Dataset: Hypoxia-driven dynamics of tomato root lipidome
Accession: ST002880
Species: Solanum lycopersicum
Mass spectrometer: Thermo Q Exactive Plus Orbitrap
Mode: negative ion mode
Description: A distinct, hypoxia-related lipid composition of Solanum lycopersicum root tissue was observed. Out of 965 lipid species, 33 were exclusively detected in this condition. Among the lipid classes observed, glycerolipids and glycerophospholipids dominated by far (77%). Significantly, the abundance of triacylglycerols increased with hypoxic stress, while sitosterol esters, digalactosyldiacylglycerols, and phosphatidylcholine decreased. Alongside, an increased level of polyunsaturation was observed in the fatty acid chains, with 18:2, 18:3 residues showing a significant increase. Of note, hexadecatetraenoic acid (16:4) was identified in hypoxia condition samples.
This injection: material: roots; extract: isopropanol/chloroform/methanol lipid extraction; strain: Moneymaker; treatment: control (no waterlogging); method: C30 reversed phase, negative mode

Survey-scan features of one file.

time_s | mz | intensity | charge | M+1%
1370 | 210.916 | 1.3e5 | - | -
1370 | 197.962 | 8.9e4 | - | -
1370 | 334.855 | 8.8e4 | - | -
1370 | 160.892 | 6.7e4 | - | -
1371 | 113.925 | 5.3e5 | - | -
1371 | 142.928 | 5.0e5 | - | -
1371 | 133.922 | 4.6e5 | - | -
1371 | 149.936 | 3.9e5 | - | -
1371 | 114.933 | 3.3e5 | - | -
1371 | 101.932 | 3.2e5 | - | -
1371 | 200.858 | 2.3e5 | - | -
1371 | 130.928 | 2.2e5 | - | -
1371 | 219.878 | 2.0e5 | - | -
1371 | 121.028 | 1.6e5 | - | -
1371 | 224.880 | 1.4e5 | - | -
1371 | 218.877 | 1.3e5 | - | -
1371 | 259.901 | 1.3e5 | - | -
1371 | 134.921 | 1.3e5 | - | -
1371 | 162.892 | 1.0e5 | - | -
1371 | 102.930 | 9.0e4 | - | -
1371 | 330.857 | 8.1e4 | - | -
1371 | 101.923 | 8.0e4 | - | -
1371 | 250.145 | 7.3e4 | - | -
1371 | 127.039 | 6.6e4 | - | -
1371 | 188.887 | 6.5e4 | - | -
1371 | 317.006 | 6.3e4 | - | -
1372 | 216.879 | 2.0e5 | - | -
1372 | 136.890 | 1.8e5 | - | -
1372 | 112.981 | 1.7e5 | - | -
1372 | 118.935 | 1.2e5 | - | -
1372 | 336.856 | 1.2e5 | - | -
1372 | 290.866 | 7.6e4 | - | -
1372 | 184.889 | 7.6e4 | - | -
1372 | 280.898 | 7.1e4 | - | -
1372 | 160.990 | 6.4e4 | - | -
1373 | 222.878 | 2.9e5 | - | -
1373 | 112.980 | 1.8e5 | - | -
1373 | 190.887 | 9.6e4 | - | -
1374 | 112.945 | 1.7e5 | - | -
1374 | 115.879 | 6.3e4 | - | -
1374 | 214.909 | 7.2e4 | - | -
1375 | 117.918 | 2.8e5 | - | -
1375 | 112.946 | 1.3e5 | - | -
1376 | 180.972 | 7.0e4 | - | -
1376 | 134.893 | 3.8e5 | - | -
1377 | 113.925 | 4.1e5 | - | -
1378 | 754.657 | 1.5e5 | 1 | 58
1378 | 158.981 | 6.3e4 | - | -
1379 | 248.960 | 3.3e5 | 1 | 4
1379 | 130.928 | 1.5e5 | - | -
1379 | 127.039 | 7.0e4 | - | -
1380 | 271.016 | 1.7e5 | - | -
1380 | 928.701 | 1.5e5 | 1 | 63
1381 | 117.935 | 4.8e5 | - | -
1381 | 116.919 | 5.5e5 | - | -
1382 | 113.023 | 1.6e5 | - | -
1383 | 149.936 | 3.8e5 | - | -
1385 | 100.932 | 2.3e5 | - | -
1385 | 873.673 | 1.5e5 | 1 | 23
1385 | 113.023 | 1.1e5 | - | -
1387 | 113.987 | 2.8e5 | - | -
1388 | 121.028 | 9.8e4 | - | -
1389 | 113.023 | 1.3e5 | - | -
1389 | 112.980 | 9.5e4 | - | -
1391 | 845.651 | 5.3e5 | 1 | 56
1391 | 113.987 | 3.3e5 | - | -
1391 | 146.922 | 1.5e5 | - | -
1391 | 840.647 | 1.1e5 | - | -
1391 | 983.732 | 7.9e4 | 1 | 73
1392 | 121.028 | 1.1e5 | - | -
1392 | 100.932 | 3.5e5 | - | -
1394 | 113.925 | 1.5e5 | - | -
1395 | 112.980 | 1.3e5 | - | -
1395 | 101.932 | 1.5e5 | - | -
1395 | 991.745 | 6.7e4 | 1 | 60
1396 | 117.935 | 5.3e5 | - | -
1396 | 726.662 | 1.8e5 | 1 | 47
1396 | 112.981 | 1.5e5 | - | -
1397 | 852.648 | 1.9e5 | 1 | 55
1398 | 112.980 | 1.8e5 | - | -
1399 | 112.945 | 1.7e5 | - | -
1400 | 159.978 | 3.6e5 | - | -
1400 | 142.928 | 3.0e5 | - | -
1400 | 131.914 | 1.4e5 | - | -
1400 | 159.893 | 6.5e4 | - | -
1401 | 100.924 | 2.1e5 | 1 | 7
1401 | 113.925 | 3.8e5 | - | -
1401 | 134.893 | 3.8e5 | - | -
1401 | 133.922 | 3.6e5 | - | -
1401 | 112.980 | 2.0e5 | - | -
1401 | 190.887 | 1.0e5 | - | -
1401 | 134.920 | 7.4e4 | - | -
1401 | 156.894 | 6.6e4 | - | -
1402 | 142.928 | 3.4e5 | - | -
1402 | 114.933 | 2.8e5 | - | -
1402 | 189.920 | 2.6e5 | - | -
1402 | 224.880 | 1.3e5 | - | -
1402 | 162.892 | 1.0e5 | - | -
1402 | 197.962 | 9.2e4 | - | -
1402 | 158.967 | 7.3e4 | - | -
1402 | 160.892 | 6.6e4 | - | -
1403 | 160.917 | 2.7e5 | - | -
1403 | 200.858 | 2.3e5 | - | -
1403 | 738.662 | 1.6e5 | 1 | 37
1403 | 259.901 | 1.5e5 | - | -
1403 | 336.856 | 1.4e5 | - | -
1403 | 136.890 | 1.3e5 | - | -
1403 | 218.877 | 1.2e5 | - | -
1403 | 221.878 | 1.2e5 | - | -
1403 | 187.888 | 7.4e4 | - | -
1404 | 113.023 | 2.2e5 | - | -
1404 | 334.855 | 8.3e4 | - | -
1404 | 160.934 | 7.0e4 | - | -
1404 | 199.850 | 6.5e4 | 1 | 23
1404 | 213.910 | 2.0e5 | 1 | 13
1404 | 219.878 | 2.0e5 | - | -
1404 | 220.877 | 2.0e5 | - | -
1404 | 916.701 | 1.4e5 | 1 | 59
1404 | 210.916 | 1.1e5 | - | -
1404 | 214.909 | 7.0e4 | - | -
1404 | 280.898 | 6.9e4 | - | -
1404 | 256.906 | 6.7e4 | - | -
1404 | 290.866 | 6.7e4 | - | -
1405 | 134.893 | 3.9e5 | - | -
1405 | 222.878 | 3.0e5 | - | -
1405 | 248.960 | 2.3e5 | - | -
1405 | 101.932 | 2.2e5 | 1 | 9
1405 | 216.879 | 1.8e5 | - | -
1405 | 131.914 | 1.5e5 | 1 | 14
1405 | 145.930 | 1.3e5 | - | -
1405 | 271.016 | 1.3e5 | - | -
1405 | 118.935 | 8.6e4 | - | -
1405 | 148.918 | 8.4e4 | - | -
1405 | 330.857 | 7.9e4 | - | -
1405 | 158.968 | 7.2e4 | - | -
1406 | 294.950 | 1.2e5 | - | -
1406 | 333.856 | 9.6e4 | - | -
1406 | 342.855 | 7.0e4 | - | -
1406 | 102.930 | 6.6e4 | - | -
1406 | 188.887 | 6.5e4 | - | -
1406 | 101.923 | 6.4e4 | - | -
1406 | 149.936 | 4.9e5 | 1 | 3
1407 | 112.987 | 1.6e5 | - | -
1407 | 146.922 | 1.5e5 | - | -
1407 | 335.856 | 7.3e4 | - | -
1408 | 113.023 | 2.0e5 | - | -
1408 | 158.990 | 1.0e5 | - | -
1408 | 112.944 | 1.0e5 | - | -
1409 | 112.945 | 1.9e5 | - | -
1410 | 117.918 | 1.4e5 | - | -
1412 | 134.893 | 3.4e5 | - | -
1413 | 113.925 | 2.5e5 | - | -
1414 | 117.935 | 4.6e5 | - | -
1414 | 113.023 | 1.8e5 | - | -
1414 | 112.981 | 1.6e5 | - | -
1414 | 138.018 | 1.6e5 | - | -
1415 | 134.894 | 2.7e5 | - | -
1416 | 112.946 | 1.4e5 | - | -
1417 | 113.023 | 1.7e5 | - | -
1417 | 112.980 | 1.7e5 | - | -
1418 | 872.670 | 2.6e5 | - | -
1418 | 149.936 | 4.2e5 | - | -
1418 | 113.925 | 3.5e5 | - | -
1418 | 142.928 | 3.1e5 | - | -
1418 | 160.973 | 2.9e5 | 1 | 6
1418 | 117.918 | 2.3e5 | - | -
1418 | 100.924 | 1.8e5 | - | -
1418 | 130.928 | 1.7e5 | - | -
1418 | 121.028 | 1.5e5 | - | -
1418 | 433.369 | 8.9e4 | 1 | 35
1418 | 134.921 | 8.5e4 | - | -
1420 | 145.926 | 7.6e4 | - | -
1421 | 294.950 | 9.2e4 | 1 | 13
1422 | 248.960 | 2.0e5 | 1 | 5
1422 | 271.016 | 1.4e5 | - | -
1422 | 197.962 | 8.0e4 | - | -
1423 | 112.946 | 1.2e5 | - | -
1423 | 113.024 | 1.2e5 | - | -
1424 | 853.642 | 6.7e4 | 1 | 34
1425 | 997.748 | 7.5e4 | 1 | 53
1425 | 852.639 | 7.3e4 | - | -
1426 | 739.665 | 1.2e5 | - | -
1427 | 112.946 | 8.2e4 | - | -
1428 | 738.662 | 2.6e5 | - | -
1428 | 871.667 | 4.1e5 | 1 | 62
1428 | 112.980 | 1.0e5 | - | -
1428 | 112.945 | 9.6e4 | - | -
1430 | 146.922 | 1.6e5 | - | -
1431 | 113.987 | 3.4e5 | - | -
1431 | 112.981 | 1.5e5 | - | -
1433 | 113.023 | 1.6e5 | - | -
1433 | 112.980 | 1.4e5 | - | -
1433 | 130.928 | 8.5e4 | - | -
1434 | 112.945 | 1.6e5 | - | -
1434 | 100.924 | 1.5e5 | - | -
1435 | 828.649 | 2.3e5 | 1 | 53
1437 | 248.960 | 5.3e5 | 1 | 5
1437 | 113.925 | 2.8e5 | - | -
1437 | 271.016 | 2.4e5 | 1 | 6
1437 | 112.980 | 2.1e5 | - | -
1437 | 613.556 | 1.1e5 | - | -
1437 | 239.060 | 7.7e4 | - | -
1437 | 614.560 | 7.4e4 | - | -
1437 | 313.079 | 6.7e4 | - | -
1438 | 942.717 | 1.7e5 | 1 | 57
1438 | 180.972 | 9.6e4 | - | -
1438 | 158.990 | 8.1e4 | - | -
1439 | 117.918 | 1.9e5 | - | -
1439 | 112.944 | 1.5e5 | - | -
1440 | 112.980 | 2.0e5 | - | -
1441 | 113.024 | 1.8e5 | - | -
1441 | 290.866 | 8.1e4 | - | -
1442 | 134.920 | 8.8e4 | - | -
1442 | 228.905 | 2.3e5 | - | -
1442 | 112.945 | 2.1e5 | - | -
1442 | 284.867 | 6.6e4 | - | -
1443 | 113.925 | 4.0e5 | - | -
1443 | 280.898 | 1.0e5 | - | -
1443 | 214.909 | 8.6e4 | - | -
1444 | 134.893 | 5.0e5 | - | -
1444 | 213.910 | 2.7e5 | - | -
1444 | 334.855 | 1.0e5 | - | -
1445 | 118.923 | 4.0e5 | - | -
1445 | 142.928 | 3.8e5 | - | -
1445 | 100.924 | 2.1e5 | 1 | 9
1445 | 158.990 | 1.1e5 | - | -
1445 | 162.892 | 1.0e5 | - | -
1445 | 134.920 | 9.2e4 | - | -
1445 | 146.926 | 9.0e4 | - | -
1445 | 341.857 | 7.6e4 | - | -
1447 | 100.945 | 6.4e4 | - | -
1448 | 160.917 | 2.8e5 | - | -
1448 | 131.914 | 1.6e5 | - | -
1448 | 259.901 | 1.6e5 | - | -
1448 | 136.890 | 1.5e5 | - | -
1448 | 224.880 | 1.2e5 | - | -
1448 | 319.873 | 6.9e4 | - | -
1448 | 101.923 | 6.3e4 | - | -
1449 | 134.893 | 5.0e5 | - | -
1449 | 113.925 | 4.5e5 | - | -
1449 | 114.933 | 3.0e5 | - | -
1449 | 117.918 | 2.9e5 | - | -
1449 | 200.858 | 2.7e5 | - | -
1449 | 336.856 | 1.4e5 | - | -
1449 | 145.930 | 1.3e5 | - | -
1449 | 147.920 | 1.1e5 | - | -
1449 | 102.930 | 7.9e4 | - | -
1450 | 133.922 | 4.2e5 | - | -
1450 | 101.932 | 2.9e5 | 1 | 6
1450 | 222.878 | 2.9e5 | - | -
1450 | 189.920 | 2.4e5 | - | -
1450 | 220.877 | 2.0e5 | - | -
1450 | 216.879 | 2.0e5 | - | -
1450 | 112.946 | 1.7e5 | - | -
1450 | 130.928 | 1.7e5 | - | -
1450 | 210.916 | 1.5e5 | - | -
1450 | 294.950 | 1.4e5 | - | -
1450 | 197.962 | 1.2e5 | - | -
1450 | 118.935 | 1.0e5 | - | -
1450 | 227.981 | 9.6e4 | - | -
1450 | 190.887 | 8.9e4 | - | -
1450 | 330.857 | 8.8e4 | - | -
1450 | 335.856 | 7.7e4 | - | -
1450 | 317.006 | 7.4e4 | - | -
1450 | 274.896 | 7.3e4 | - | -
1450 | 342.855 | 6.6e4 | - | -
1450 | 188.887 | 6.4e4 | - | -
1451 | 219.878 | 1.9e5 | 1 | 7
1451 | 333.856 | 1.1e5 | - | -
1451 | 256.906 | 8.1e4 | - | -
1452 | 113.023 | 2.1e5 | - | -
1453 | 112.980 | 2.0e5 | - | -
1453 | 135.894 | 7.3e4 | - | -
1455 | 134.894 | 3.8e5 | - | -
1455 | 187.888 | 6.6e4 | - | -
1455 | 112.980 | 2.2e5 | - | -
1455 | 138.018 | 1.5e5 | - | -
1455 | 221.878 | 1.2e5 | - | -
1455 | 218.877 | 1.1e5 | - | -
1455 | 158.990 | 1.0e5 | - | -
1455 | 212.849 | 8.3e4 | - | -
1457 | 182.988 | 1.3e5 | - | -
1457 | 117.935 | 4.6e5 | - | -
1458 | 753.681 | 6.3e4 | 1 | 25
1460 | 146.922 | 1.9e5 | - | -
1460 | 752.677 | 1.3e5 | - | -
1463 | 113.987 | 4.2e5 | - | -
1467 | 859.667 | 2.7e5 | 1 | 53
1467 | 665.588 | 3.3e5 | 1 | 50
1467 | 721.463 | 1.3e5 | 2 | 87
1469 | 113.023 | 2.3e5 | - | -
1471 | 134.894 | 5.1e5 | - | -
1471 | 113.925 | 3.0e5 | - | -
1472 | 131.914 | 1.4e5 | 1 | 11
1472 | 117.924 | 6.3e4 | - | -
1473 | 158.990 | 1.2e5 | - | -
1473 | 740.677 | 7.6e4 | 1 | 57
1473 | 160.917 | 2.6e5 | - | -
1473 | 112.980 | 2.3e5 | - | -
1473 | 100.924 | 1.8e5 | - | -
1474 | 117.918 | 2.1e5 | - | -
1474 | 259.901 | 1.6e5 | - | -
1474 | 112.944 | 1.5e5 | - | -
1474 | 333.856 | 1.1e5 | - | -
1475 | 201.858 | 7.2e4 | - | -
1476 | 200.858 | 3.0e5 | - | -
1476 | 239.059 | 1.3e5 | - | -
1476 | 274.896 | 9.8e4 | - | -
1476 | 313.079 | 9.4e4 | 1 | 24
1476 | 165.040 | 7.8e4 | - | -
1477 | 256.906 | 8.4e4 | - | -
1477 | 873.682 | 6.7e4 | 1 | 74
1478 | 113.023 | 2.4e5 | - | -
1478 | 235.085 | 9.9e4 | - | -
1479 | 112.981 | 1.9e5 | - | -
1480 | 158.990 | 9.7e4 | - | -
1481 | 112.946 | 1.9e5 | - | -
1483 | 113.925 | 3.2e5 | - | -
1483 | 627.572 | 9.1e4 | 1 | 49
1486 | 332.855 | 6.4e4 | - | -
1486 | 113.925 | 3.8e5 | - | -
1486 | 118.923 | 3.5e5 | - | -
1486 | 142.928 | 3.4e5 | - | -
1486 | 114.933 | 3.0e5 | - | -
1486 | 113.023 | 2.6e5 | - | -
1486 | 117.918 | 2.5e5 | - | -
1486 | 101.932 | 2.5e5 | - | -
1486 | 112.980 | 2.3e5 | - | -
1486 | 145.930 | 1.1e5 | - | -
1486 | 330.857 | 1.0e5 | - | -
1487 | 112.980 | 2.1e5 | - | -
1487 | 180.972 | 1.1e5 | - | -
1487 | 118.935 | 9.0e4 | - | -
1487 | 227.981 | 8.8e4 | 1 | 24
1487 | 158.967 | 6.4e4 | - | -
1488 | 103.039 | 1.4e5 | - | -
1488 | 160.978 | 1.2e5 | - | -
1488 | 338.858 | 7.0e4 | - | -
1489 | 133.922 | 3.2e5 | - | -
1489 | 112.944 | 1.7e5 | - | -
1489 | 130.928 | 1.4e5 | - | -
1489 | 147.920 | 1.1e5 | - | -
1490 | 433.369 | 7.1e4 | 1 | 38
1491 | 885.683 | 2.9e5 | 1 | 52
1491 | 134.920 | 8.4e4 | - | -
1493 | 112.946 | 1.7e5 | - | -
1493 | 873.683 | 8.0e4 | 1 | 61
1493 | 134.894 | 3.9e5 | - | -
1494 | 197.962 | 1.6e5 | - | -
1494 | 299.919 | 6.6e4 | - | -
1494 | 158.981 | 6.3e4 | - | -
1495 | 271.016 | 2.8e5 | - | -
1495 | 317.006 | 8.1e4 | - | -
1496 | 248.960 | 5.3e5 | 1 | 6
1496 | 113.925 | 3.5e5 | - | -
1496 | 158.990 | 1.1e5 | - | -
1496 | 213.910 | 2.9e5 | 1 | 12
1496 | 228.905 | 2.5e5 | - | -
1496 | 112.980 | 2.3e5 | - | -
1496 | 336.856 | 1.8e5 | - | -
1496 | 294.950 | 1.8e5 | - | -
1496 | 210.916 | 1.4e5 | - | -
1496 | 118.925 | 1.4e5 | - | -
1496 | 280.898 | 1.3e5 | 1 | 19
1496 | 214.909 | 7.2e4 | - | -
1496 | 288.865 | 6.4e4 | - | -
1497 | 142.928 | 3.3e5 | - | -
1497 | 160.917 | 3.2e5 | - | -
1497 | 112.980 | 2.2e5 | - | -
1497 | 334.855 | 1.3e5 | - | -
1497 | 158.968 | 6.8e4 | - | -
1499 | 335.856 | 9.5e4 | - | -
1499 | 290.866 | 8.8e4 | - | -
1499 | 112.980 | 1.9e5 | - | -
1499 | 138.018 | 1.6e5 | - | -
1502 | 143.070 | 7.2e4 | - | -
1503 | 868.680 | 7.3e4 | 1 | 47
1505 | 112.946 | 1.0e5 | - | -
1506 | 239.059 | 3.3e5 | - | -
1506 | 165.040 | 1.5e5 | - | -
1507 | 313.079 | 2.3e5 | - | -
1507 | 146.922 | 1.6e5 | - | -
1507 | 112.946 | 1.6e5 | - | -
1507 | 223.028 | 8.6e4 | - | -
1507 | 285.065 | 8.1e4 | - | -
1507 | 359.084 | 7.5e4 | 1 | 24
1508 | 113.925 | 2.1e5 | - | -
1509 | 216.853 | 1.1e5 | - | -
1509 | 722.471 | 1.1e5 | 2 | 97
1510 | 149.936 | 4.8e5 | - | -
1510 | 899.698 | 2.6e5 | 1 | 54
1510 | 221.878 | 1.7e5 | - | -
1510 | 218.877 | 1.7e5 | - | -
1510 | 224.880 | 1.6e5 | - | -
1510 | 146.922 | 1.3e5 | - | -
1510 | 236.083 | 9.6e4 | - | -
1510 | 188.887 | 9.5e4 | - | -
1510 | 196.878 | 7.0e4 | - | -
1512 | 222.878 | 4.3e5 | - | -
1512 | 220.877 | 3.3e5 | - | -
